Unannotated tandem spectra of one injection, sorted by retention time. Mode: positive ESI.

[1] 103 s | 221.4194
111.0767 999 | 133.1509 209 | 154.9280 303 | 175.1468 274 | 177.0533 144 | 184.9655 182 | 191.0721 293 | 193.0528 676 | 194.1468 130 | 202.9995 257

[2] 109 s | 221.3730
111.1266 601 | 137.0218 348 | 138.9600 345 | 145.0528 238 | 147.1289 305 | 164.9861 330 | 175.1353 254 | 183.0232 470 | 192.0580 334 | 201.0366 999

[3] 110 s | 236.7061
135.1211 179 | 153.0241 646 | 157.0978 221 | 175.0768 288 | 179.0313 342 | 189.0977 279 | 191.0822 210 | 193.1032 231 | 217.0688 999 | 218.0338 167

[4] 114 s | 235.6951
119.0581 169 | 153.0179 471 | 157.0897 243 | 171.1499 231 | 175.0740 472 | 179.0737 389 | 189.0723 319 | 193.0893 391 | 199.0561 168 | 217.0788 999

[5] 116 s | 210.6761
105.1157 219 | 107.1151 149 | 123.0188 497 | 123.1319 158 | 149.0544 601 | 150.0528 142 | 176.8874 178 | 188.1164 176 | 191.1118 999 | 193.9278 188

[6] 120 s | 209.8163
105.0839 101 | 108.9899 148 | 122.0825 70 | 131.0215 166 | 162.0530 118 | 163.0385 258 | 167.0917 278 | 190.1276 236 | 191.0353 999 | 207.8961 86

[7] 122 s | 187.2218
138.0531 264 | 140.9269 999 | 141.0735 490 | 143.0827 230 | 143.9615 317 | 144.1292 47 | 153.8206 654 | 157.0204 97 | 161.8820 311

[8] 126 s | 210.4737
105.0844 225 | 123.1187 250 | 147.0655 242 | 148.9914 409 | 165.0843 239 | 166.9977 412 | 177.0219 162 | 181.0966 464 | 190.9384 999 | 191.8412 451

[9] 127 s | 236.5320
119.0882 225 | 153.0560 437 | 157.1023 253 | 161.1329 183 | 175.0359 333 | 179.0537 314 | 189.1258 413 | 193.0627 297 | 199.0815 243 | 217.1119 999

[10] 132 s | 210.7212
133.1117 130 | 135.0395 77 | 149.0497 184 | 163.0955 561 | 164.0495 97 | 165.0066 88 | 167.1541 244 | 181.0530 117 | 182.1779 120 | 190.9899 999

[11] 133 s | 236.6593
153.0291 541 | 157.0247 184 | 171.0486 165 | 175.1223 350 | 179.0307 203 | 189.0735 537 | 193.0244 195 | 199.1162 247 | 207.0772 186 | 217.0721 999

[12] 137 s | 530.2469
414.9791 599 | 454.9505 304 | 471.9202 200 | 472.9726 219 | 478.8894 201 | 494.0146 352 | 512.0064 616 | 512.1948 215 | 513.0151 999 | 514.0265 460

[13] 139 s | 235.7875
119.0901 208 | 153.0664 363 | 157.0358 177 | 175.0919 349 | 179.0773 385 | 189.1177 263 | 190.1035 171 | 193.1127 294 | 199.1278 125 | 217.0554 999

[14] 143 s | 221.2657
111.0234 779 | 119.0452 177 | 135.1468 508 | 137.0746 347 | 170.9283 208 | 179.0172 255 | 191.0840 338 | 192.9498 605 | 193.1830 371 | 203.0578 999

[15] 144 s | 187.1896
111.1201 157 | 114.9945 82 | 121.0497 117 | 124.9595 74 | 129.0529 157 | 143.8549 135 | 144.1272 99 | 149.1113 161 | 157.1159 162 | 167.0745 999

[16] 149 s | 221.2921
111.0326 313 | 121.1156 119 | 131.1156 161 | 173.0629 241 | 175.9909 131 | 184.9969 115 | 186.1051 389 | 200.9606 300 | 203.1270 999 | 203.9091 175

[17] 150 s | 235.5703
135.0453 213 | 153.1290 464 | 159.1019 199 | 161.1381 220 | 171.0806 199 | 175.0951 514 | 179.0374 312 | 189.1488 282 | 193.1098 189 | 217.0977 999

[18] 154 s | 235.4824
153.0251 788 | 157.0034 379 | 167.0106 411 | 175.0485 414 | 179.0454 618 | 185.0475 262 | 192.1088 257 | 193.0952 318 | 199.1427 251 | 217.0411 999

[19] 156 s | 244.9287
120.0598 913 | 136.1640 246 | 173.1181 232 | 186.1736 656 | 187.1491 299 | 195.0845 259 | 215.0263 999 | 215.1755 270 | 217.1082 751 | 224.9168 195

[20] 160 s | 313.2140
199.9592 732 | 234.8978 611 | 239.7441 538 | 257.2443 999 | 267.0218 973 | 269.0771 769 | 293.1915 539 | 295.1077 559 | 296.2798 735 | 297.1380 978

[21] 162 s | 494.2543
284.9724 390 | 334.1171 962 | 420.9998 524 | 431.0851 439 | 455.3360 392 | 457.1777 424 | 457.9985 833 | 474.9490 643 | 476.0573 999 | 477.0597 768

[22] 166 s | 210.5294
109.0529 202 | 131.0145 287 | 133.1042 158 | 135.0420 243 | 149.0420 335 | 153.0532 143 | 164.9906 143 | 177.0613 318 | 181.1086 211 | 191.0325 999

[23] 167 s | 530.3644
453.9607 390 | 454.9926 761 | 472.0267 769 | 472.9657 495 | 479.0207 419 | 494.0625 829 | 495.0101 528 | 512.0122 852 | 513.0276 999 | 514.1043 548

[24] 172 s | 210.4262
106.9862 60 | 109.0116 77 | 123.0219 60 | 137.0530 68 | 163.0345 168 | 175.0531 194 | 177.8970 101 | 190.9451 999 | 191.1234 413 | 191.9529 143

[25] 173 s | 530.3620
415.0078 461 | 454.9650 561 | 493.0471 225 | 493.9479 510 | 495.0034 275 | 505.9836 263 | 510.9695 230 | 512.0142 999 | 513.0750 904 | 518.8057 226

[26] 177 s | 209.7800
103.1112 32 | 122.9591 154 | 145.1466 367 | 163.0671 602 | 180.1034 255 | 191.0359 999

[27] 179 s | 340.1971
156.9918 69 | 205.1456 59 | 207.1896 71 | 221.1208 114 | 254.9965 999 | 256.0106 220 | 309.0522 84 | 321.1303 164 | 322.0096 128 | 322.2128 58

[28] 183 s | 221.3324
111.0607 999 | 143.0511 313 | 159.1038 427 | 161.0892 640 | 177.1447 328 | 179.0039 247 | 190.9924 675 | 193.0932 373 | 201.0691 311 | 202.1542 386

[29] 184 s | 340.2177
207.0291 119 | 221.0766 121 | 222.9649 107 | 254.9864 999 | 255.9442 109 | 304.0866 116 | 312.1722 80 | 321.1868 307 | 322.1952 130 | 323.0454 188

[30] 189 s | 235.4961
131.0800 250 | 133.1104 190 | 153.0951 260 | 157.0938 219 | 159.0985 177 | 161.1021 229 | 175.0902 280 | 189.1324 546 | 199.0605 173 | 217.1203 999

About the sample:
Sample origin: Fungi
Acquired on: amaZon X
Preparation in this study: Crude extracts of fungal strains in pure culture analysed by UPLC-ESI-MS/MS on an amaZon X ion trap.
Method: UPLC-ESI-MS/MS, amaZon X
Setting: root endosphere isolate
Material: crude extract of pure fungal culture
Dataset: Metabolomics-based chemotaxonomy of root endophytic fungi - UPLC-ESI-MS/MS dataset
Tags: Endophytes, Fungi
Repository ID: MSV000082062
